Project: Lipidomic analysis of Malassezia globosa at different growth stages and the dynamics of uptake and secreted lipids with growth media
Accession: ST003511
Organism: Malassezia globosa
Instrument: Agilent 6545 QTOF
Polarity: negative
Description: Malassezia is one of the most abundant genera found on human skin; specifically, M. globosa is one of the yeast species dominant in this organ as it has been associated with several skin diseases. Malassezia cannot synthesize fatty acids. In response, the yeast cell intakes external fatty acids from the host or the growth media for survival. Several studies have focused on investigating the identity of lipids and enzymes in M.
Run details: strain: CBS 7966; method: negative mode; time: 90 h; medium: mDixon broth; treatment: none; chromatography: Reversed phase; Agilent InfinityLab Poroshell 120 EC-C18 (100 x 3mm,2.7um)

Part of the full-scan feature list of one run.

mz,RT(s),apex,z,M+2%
255.234,908,8.9e2,-,-
326.189,908,8.9e2,-,-
276.019,908,8.5e2,-,-
190.019,908,1.9e3,-,-
177.017,908,1.2e3,-,-
102.005,908,1.2e3,-,-
565.380,908,9.3e2,-,-
607.460,909,1.0e3,1,-
265.149,909,9.0e2,-,-
535.476,909,8.8e2,-,-
291.012,909,8.5e2,-,-
451.294,910,1.6e3,1,-
746.615,910,1.5e3,-,-
1175.780,910,1.1e3,-,-
443.320,910,9.3e2,-,-
233.030,910,8.8e2,-,-
443.351,910,9.9e2,-,-
186.957,910,9.5e2,-,-
416.326,910,1.4e3,-,-
729.618,910,1.4e3,-,-
177.001,910,1.1e3,-,-
458.319,910,9.4e2,-,-
125.899,910,8.5e2,-,-
501.309,911,1.1e3,-,-
471.382,911,1.0e3,-,-
162.007,911,1.0e3,-,-
175.021,911,1.8e3,-,-
207.011,911,1.7e3,-,-
132.013,911,1.8e3,-,-
218.031,911,1.5e3,-,-
231.013,912,1.1e3,-,-
560.328,912,9.1e2,-,-
562.494,912,1.1e3,-,-
118.997,912,1.0e3,-,-
173.028,912,9.0e2,-,-
247.025,913,1.7e3,-,-
340.204,913,8.4e2,-,-
128.999,913,1.4e3,-,-
557.370,913,9.3e2,-,-
245.029,914,1.1e3,-,-
160.010,914,1.1e3,-,-
192.015,914,9.5e2,-,-
145.049,914,9.2e2,-,-
161.005,915,1.5e3,-,-
461.332,915,1.0e3,-,-
429.303,915,1.0e3,-,-
128.001,915,1.3e3,-,-
129.003,916,1.4e3,-,-
1033.909,916,8.6e2,-,-
134.895,916,9.2e2,-,-
277.016,917,1.0e3,-,-
263.035,917,8.5e2,-,-
156.014,917,1.6e3,-,-
216.016,918,8.4e2,-,-
173.010,919,1.3e3,-,-
557.336,920,1.1e3,-,-
218.015,921,1.2e3,-,-
245.029,923,8.4e2,-,-
109.041,924,1.1e3,-,-
163.003,924,8.8e2,-,-
191.016,925,1.8e3,-,-
257.937,925,9.3e2,-,-
128.999,925,1.5e3,-,-
233.030,926,9.6e2,-,-
263.037,927,8.7e2,-,-
290.015,927,9.5e2,-,-
250.022,927,9.2e2,-,-
161.013,928,8.8e2,-,-
149.004,928,1.7e3,-,-
118.996,928,8.6e2,-,-
725.486,929,9.3e2,-,-
462.315,930,8.5e2,-,-
533.317,931,9.9e2,-,-
200.060,931,9.7e2,-,-
490.314,931,9.0e2,-,-
230.014,931,9.6e2,-,-
234.026,932,1.1e3,-,-
118.996,933,9.1e2,-,-
257.938,933,8.7e2,-,-
221.024,933,8.4e2,-,-
159.020,934,1.3e3,-,-
231.012,934,1.1e3,-,-
503.323,934,8.9e2,-,-
219.028,934,1.7e3,-,-
1019.794,934,1.0e3,1,-
462.314,935,9.3e2,-,-
202.998,935,9.7e2,-,-
148.008,936,1.2e3,-,-
145.015,936,9.5e2,-,-
217.012,936,8.4e2,-,-
339.328,936,1.0e3,-,-
218.014,936,9.0e2,-,-
116.025,938,9.5e2,-,-
139.007,939,1.3e3,-,-
175.874,939,1.1e3,-,-
239.060,939,1.6e3,-,-
313.079,939,1.0e3,-,-
185.010,940,1.1e3,-,-
218.053,940,8.4e2,-,-
1241.277,940,1.1e3,1,105
177.001,940,1.1e3,-,-
165.041,940,1.1e3,-,-
1046.812,940,1.1e3,1,-
193.011,940,9.7e2,-,-
429.304,940,9.6e2,-,-
107.025,941,9.3e2,-,-
223.028,941,8.9e2,-,-
159.026,941,8.6e2,-,-
116.928,941,1.5e3,-,-
1045.809,941,1.5e3,-,-
174.024,941,1.5e3,-,-
339.328,942,1.1e3,-,-
247.025,943,1.2e3,-,-
134.895,944,9.0e2,-,-
220.028,945,1.1e3,-,-
192.014,945,1.1e3,-,-
1153.266,945,1.4e3,-,-
262.039,945,1.1e3,-,-
458.316,945,8.7e2,-,-
247.024,946,9.8e2,-,-
129.003,946,9.7e2,-,-
502.324,946,9.0e2,-,-
1154.265,946,1.6e3,1,-
160.008,946,9.9e2,-,-
313.079,947,9.2e2,-,-
159.033,947,9.1e2,-,-
145.898,947,8.7e2,-,-
136.862,947,1.0e3,-,-
490.321,948,1.1e3,-,-
218.014,948,1.0e3,-,-
233.028,948,1.0e3,-,-
265.148,948,9.7e2,-,-
189.022,948,9.5e2,-,-
142.925,949,1.0e3,-,-
462.314,949,8.8e2,-,-
461.330,949,1.1e3,-,-
247.027,949,9.7e2,-,-
245.029,950,1.0e3,-,-
223.028,950,1.3e3,-,-
160.009,952,1.0e3,-,-
207.010,952,1.4e3,-,-
658.398,953,8.6e2,-,-
517.322,953,1.6e3,-,-
1107.278,953,1.2e3,-,-
1109.279,953,1.1e3,-,-
179.013,954,8.8e2,-,-
159.022,954,9.4e2,-,-
233.030,954,9.4e2,-,-
246.064,954,1.5e3,-,-
1108.280,955,1.4e3,-,-
231.015,955,1.3e3,-,-
207.012,955,9.7e2,-,-
335.013,955,1.2e3,-,-
221.025,955,9.6e2,-,-
193.012,955,9.0e2,-,-
190.019,956,1.7e3,-,-
230.014,956,1.0e3,-,-
265.148,957,9.0e2,-,-
206.014,958,1.3e3,-,-
125.900,958,9.3e2,-,-
163.003,958,1.2e3,-,-
119.025,958,1.0e3,-,-
218.052,958,1.3e3,-,-
146.012,959,1.8e3,-,-
503.322,959,9.4e2,-,-
461.330,960,8.5e2,-,-
502.324,960,9.8e2,-,-
159.022,960,9.4e2,-,-
104.001,961,1.5e3,-,-
219.011,961,9.3e2,-,-
557.369,961,1.0e3,-,-
462.313,962,1.0e3,-,-
200.059,962,8.7e2,-,-
505.319,962,8.4e2,-,-
160.013,963,1.2e3,-,-
176.005,963,1.0e3,-,-
172.831,963,1.5e3,-,-
428.308,963,1.2e3,-,-
202.999,963,1.1e3,-,-
109.041,964,9.9e2,-,-
105.017,965,1.7e3,-,-
219.049,965,1.5e3,-,-
609.561,965,1.1e3,1,-
116.026,965,1.1e3,-,-
560.331,966,9.1e2,-,-
416.324,966,8.6e2,-,-
148.008,967,1.1e3,-,-
248.960,968,1.0e3,-,-
501.307,968,1.1e3,-,-
490.317,968,8.8e2,-,-
533.323,968,8.6e2,-,-
159.020,969,9.3e2,-,-
640.541,970,1.6e3,1,-
685.543,970,1.8e3,1,-
235.023,970,1.2e3,-,-
239.059,971,1.1e3,-,-
129.003,971,1.1e3,-,-
501.304,971,9.5e2,-,-
474.312,972,1.1e3,1,-
335.011,972,1.3e3,-,-
220.027,972,1.1e3,-,-
613.523,973,1.7e3,1,-
659.528,973,1.1e3,1,-
429.285,973,8.8e2,-,-
218.052,973,9.7e2,-,-
125.900,974,9.5e2,-,-
116.928,974,1.6e3,-,-
217.035,974,9.8e2,-,-
429.303,975,1.2e3,-,-
189.022,975,9.8e2,-,-
132.868,975,1.4e3,-,-
471.382,976,9.4e2,-,-
245.030,976,8.4e2,-,-
177.017,977,1.0e3,-,-
501.324,978,8.4e2,-,-
147.064,978,1.1e3,-,-
234.027,979,1.5e3,-,-
458.317,979,1.1e3,-,-
218.014,979,8.5e2,-,-
104.021,980,1.3e3,-,-
176.020,981,8.4e2,-,-
490.324,981,8.7e2,-,-
185.011,982,8.7e2,-,-
177.000,982,1.2e3,-,-
462.311,982,1.0e3,-,-
275.019,982,9.1e2,-,-
182.989,982,1.3e3,-,-
201.056,983,1.0e3,-,-
263.035,983,1.0e3,-,-
193.012,984,9.8e2,-,-
218.052,984,9.4e2,-,-
146.012,986,1.9e3,-,-
474.314,986,1.1e3,-,-
560.332,986,9.8e2,-,-
415.325,986,8.7e2,-,-
965.936,986,8.6e2,-,-
139.007,986,1.4e3,-,-
192.015,986,1.3e3,-,-
177.016,986,1.1e3,-,-
221.024,986,1.0e3,-,-
502.324,986,8.8e2,-,-
416.325,987,1.0e3,-,-
501.320,987,9.6e2,-,-
129.004,987,1.1e3,-,-
160.012,987,9.3e2,-,-
490.314,988,1.1e3,-,-
102.005,988,8.4e2,-,-
233.030,988,9.0e2,-,-
490.321,988,8.5e2,-,-
429.285,989,1.5e3,-,-
501.308,989,1.2e3,-,-
457.313,989,1.1e3,-,-
159.023,989,1.1e3,-,-
200.059,989,9.8e2,-,-
274.023,989,9.1e2,-,-
443.351,990,1.5e3,-,-
213.017,990,8.9e2,-,-
112.007,990,1.8e3,-,-
461.330,990,1.2e3,1,-
730.621,991,1.2e3,-,-
1175.779,991,1.1e3,-,-
176.020,991,1.0e3,-,-
326.189,991,1.0e3,-,-
746.615,991,1.8e3,-,-
471.383,991,1.3e3,-,-
265.148,991,1.3e3,-,-
607.460,991,1.1e3,-,-
490.314,991,1.0e3,-,-
128.002,992,1.2e3,-,-
415.320,992,1.1e3,-,-
474.312,992,1.1e3,-,-
1027.867,992,9.8e2,-,-
543.321,992,8.8e2,-,-
221.024,992,1.1e3,-,-
244.029,992,9.3e2,-,-
246.026,993,1.8e3,-,-
381.233,993,9.2e2,-,-
217.013,993,9.4e2,-,-
217.035,995,1.1e3,-,-
1176.781,995,1.0e3,-,-
218.053,995,9.4e2,-,-
428.309,995,9.2e2,-,-
247.026,995,1.5e3,-,-
155.017,995,1.3e3,-,-
107.025,995,8.7e2,-,-
529.324,996,1.3e3,-,-
462.314,996,1.1e3,-,-
200.023,996,8.9e2,-,-
416.322,996,9.5e2,-,-
297.154,996,8.4e2,-,-
416.326,997,1.1e3,-,-
415.323,997,1.0e3,-,-
475.308,997,1.0e3,-,-
125.899,997,8.4e2,-,-
160.009,998,1.1e3,-,-
458.317,998,9.5e2,-,-
490.319,998,9.3e2,-,-
192.016,998,1.0e3,-,-
218.032,998,1.4e3,-,-
657.515,999,1.8e3,1,-
415.319,999,1.2e3,-,-
278.033,1000,8.5e2,-,-
313.079,1000,1.5e3,-,-
726.504,1000,1.5e3,-,-
1317.299,1001,1.1e3,1,-
162.007,1001,9.0e2,-,-
518.321,1001,8.4e2,-,-
223.028,1001,1.4e3,-,-
165.041,1001,1.7e3,-,-
445.318,1001,1.2e3,-,-
186.956,1001,1.1e3,-,-
145.016,1001,1.0e3,-,-
505.321,1001,8.6e2,-,-
1315.300,1002,1.4e3,1,-
118.996,1002,1.4e3,-,-
102.005,1002,1.2e3,-,-
245.028,1003,1.1e3,-,-
206.014,1003,1.2e3,-,-
560.331,1003,1.1e3,-,-
233.029,1003,9.3e2,-,-
156.014,1004,1.7e3,-,-
221.009,1004,9.3e2,-,-
557.336,1004,8.5e2,-,-
255.234,1005,9.7e2,-,-
231.013,1006,9.1e2,-,-
235.023,1006,1.2e3,-,-
145.048,1006,1.2e3,-,-
177.017,1006,1.1e3,-,-
104.021,1007,1.0e3,-,-
234.025,1007,1.7e3,-,-
501.307,1007,9.6e2,-,-
130.040,1007,8.7e2,-,-
461.329,1008,1.2e3,-,-
218.014,1008,1.0e3,-,-
247.024,1009,1.5e3,-,-
607.459,1009,8.5e2,-,-
200.023,1009,8.9e2,-,-
176.019,1010,8.5e2,-,-
207.011,1010,1.6e3,-,-
274.021,1010,9.1e2,-,-
128.999,1011,1.6e3,-,-
163.004,1011,1.3e3,-,-
275.019,1011,8.5e2,-,-
533.320,1011,1.0e3,-,-
1228.284,1012,9.8e2,-,-
1230.282,1012,9.1e2,1,-
218.052,1012,8.7e2,-,-
461.331,1012,8.5e2,-,-
1227.282,1013,1.2e3,-,-
1229.283,1013,9.0e2,-,-
415.321,1013,1.3e3,-,-
160.008,1013,8.9e2,-,-
247.027,1014,1.1e3,-,-
501.325,1015,1.0e3,-,-
202.003,1015,8.7e2,-,-
142.924,1016,1.3e3,-,-
1199.232,1016,1.1e3,-,-
1197.235,1016,9.1e2,1,-
158.036,1016,8.8e2,-,-
105.017,1016,1.2e3,-,-
162.007,1016,8.6e2,-,-
532.320,1017,1.5e3,-,-
221.024,1017,1.2e3,-,-
556.375,1018,1.0e3,-,-
558.331,1019,1.5e3,-,-
462.312,1019,1.1e3,-,-
461.332,1019,9.9e2,-,-
134.894,1020,1.1e3,-,-
159.032,1020,8.5e2,-,-
202.999,1020,8.4e2,-,-
490.323,1021,1.3e3,-,-
502.323,1021,8.5e2,-,-
176.020,1021,1.0e3,-,-
220.027,1021,9.5e2,-,-
1181.294,1022,9.0e2,-,-
161.004,1022,8.7e2,-,-
1182.297,1022,1.1e3,1,-
529.328,1022,1.0e3,-,-
501.323,1022,9.3e2,-,-
231.012,1023,1.0e3,-,-
219.011,1023,8.7e2,-,-
170.833,1024,1.5e3,-,-
149.004,1024,1.9e3,-,-
193.012,1025,1.2e3,-,-
160.008,1025,9.4e2,-,-
189.022,1025,8.5e2,-,-
340.204,1025,8.5e2,-,-
175.873,1026,1.3e3,-,-
104.021,1026,9.5e2,-,-
527.449,1026,9.0e2,-,-
118.996,1026,1.1e3,-,-
221.009,1026,9.3e2,-,-
190.019,1027,1.5e3,-,-
129.003,1027,1.2e3,-,-
168.836,1028,1.1e3,-,-
201.022,1028,1.8e3,-,-
176.020,1028,9.8e2,-,-
217.014,1028,9.6e2,-,-
500.325,1028,8.8e2,-,-
714.626,1029,1.7e3,-,-
